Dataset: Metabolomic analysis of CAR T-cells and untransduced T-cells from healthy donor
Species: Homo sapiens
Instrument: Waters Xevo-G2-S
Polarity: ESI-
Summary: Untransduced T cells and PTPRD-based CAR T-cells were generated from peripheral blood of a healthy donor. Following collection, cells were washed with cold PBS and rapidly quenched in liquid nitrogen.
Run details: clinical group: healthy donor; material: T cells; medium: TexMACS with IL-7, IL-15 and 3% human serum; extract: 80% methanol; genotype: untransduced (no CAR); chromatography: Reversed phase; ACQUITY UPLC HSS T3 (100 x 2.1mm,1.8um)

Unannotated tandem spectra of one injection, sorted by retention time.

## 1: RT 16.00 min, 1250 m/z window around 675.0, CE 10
369.0 = 100%; 169.0 = 77%; 219.0 = 23%; 413.0 = 23%; 183.0 = 21%; 311.2 = 20%; 848.9 = 17%; 455.0 = 17%; 325.2 = 14%; 481.0 = 13%

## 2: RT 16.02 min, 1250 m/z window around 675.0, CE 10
369.0 = 100%; 169.0 = 76%; 413.0 = 23%; 219.0 = 23%; 183.0 = 22%; 311.2 = 21%; 455.0 = 17%; 848.9 = 16%; 325.2 = 14%; 481.0 = 13%

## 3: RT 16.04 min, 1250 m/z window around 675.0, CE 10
369.0 = 100%; 169.0 = 76%; 219.0 = 23%; 413.0 = 22%; 183.0 = 22%; 311.2 = 21%; 455.0 = 16%; 848.9 = 16%; 325.2 = 14%; 481.0 = 13%

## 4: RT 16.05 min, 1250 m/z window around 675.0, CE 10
369.0 = 100%; 169.0 = 74%; 413.0 = 24%; 219.0 = 22%; 183.0 = 22%; 311.2 = 21%; 455.0 = 17%; 848.9 = 16%; 325.2 = 13%; 481.0 = 13%

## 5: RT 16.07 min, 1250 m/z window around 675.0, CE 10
369.0 = 100%; 169.0 = 72%; 413.0 = 25%; 183.0 = 22%; 311.2 = 21%; 219.0 = 21%; 455.0 = 16%; 848.9 = 16%; 325.2 = 14%; 113.0 = 13%

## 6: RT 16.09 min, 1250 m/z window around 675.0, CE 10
369.0 = 100%; 169.0 = 73%; 183.0 = 24%; 413.0 = 24%; 311.2 = 24%; 219.0 = 22%; 325.2 = 15%; 455.0 = 14%; 848.9 = 14%; 113.0 = 14%

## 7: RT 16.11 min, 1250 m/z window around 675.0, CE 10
369.0 = 100%; 169.0 = 72%; 183.0 = 24%; 311.2 = 24%; 413.0 = 23%; 219.0 = 22%; 113.0 = 15%; 325.2 = 14%; 455.0 = 14%; 481.0 = 13%

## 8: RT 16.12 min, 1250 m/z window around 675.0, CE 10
369.0 = 100%; 169.0 = 70%; 311.2 = 25%; 413.0 = 25%; 183.0 = 25%; 219.0 = 21%; 113.0 = 15%; 455.0 = 15%; 325.2 = 14%; 848.9 = 14%

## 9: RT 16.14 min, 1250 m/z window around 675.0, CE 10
369.0 = 100%; 169.0 = 70%; 311.2 = 26%; 183.0 = 26%; 413.0 = 23%; 219.0 = 21%; 113.0 = 16%; 325.2 = 16%; 249.0 = 13%; 481.0 = 13%

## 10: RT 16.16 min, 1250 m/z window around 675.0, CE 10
369.0 = 100%; 169.0 = 70%; 183.0 = 29%; 311.2 = 28%; 413.0 = 24%; 219.0 = 21%; 113.0 = 17%; 325.2 = 16%; 249.0 = 14%; 481.0 = 14%

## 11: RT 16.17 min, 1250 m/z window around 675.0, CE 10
369.0 = 100%; 169.0 = 69%; 311.2 = 28%; 183.0 = 26%; 413.0 = 26%; 219.0 = 21%; 113.0 = 17%; 325.2 = 16%; 455.0 = 14%; 249.0 = 14%

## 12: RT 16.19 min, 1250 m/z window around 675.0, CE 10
369.0 = 100%; 169.0 = 66%; 311.2 = 27%; 183.0 = 26%; 413.0 = 26%; 219.0 = 20%; 113.0 = 17%; 455.0 = 16%; 325.2 = 15%; 848.9 = 14%
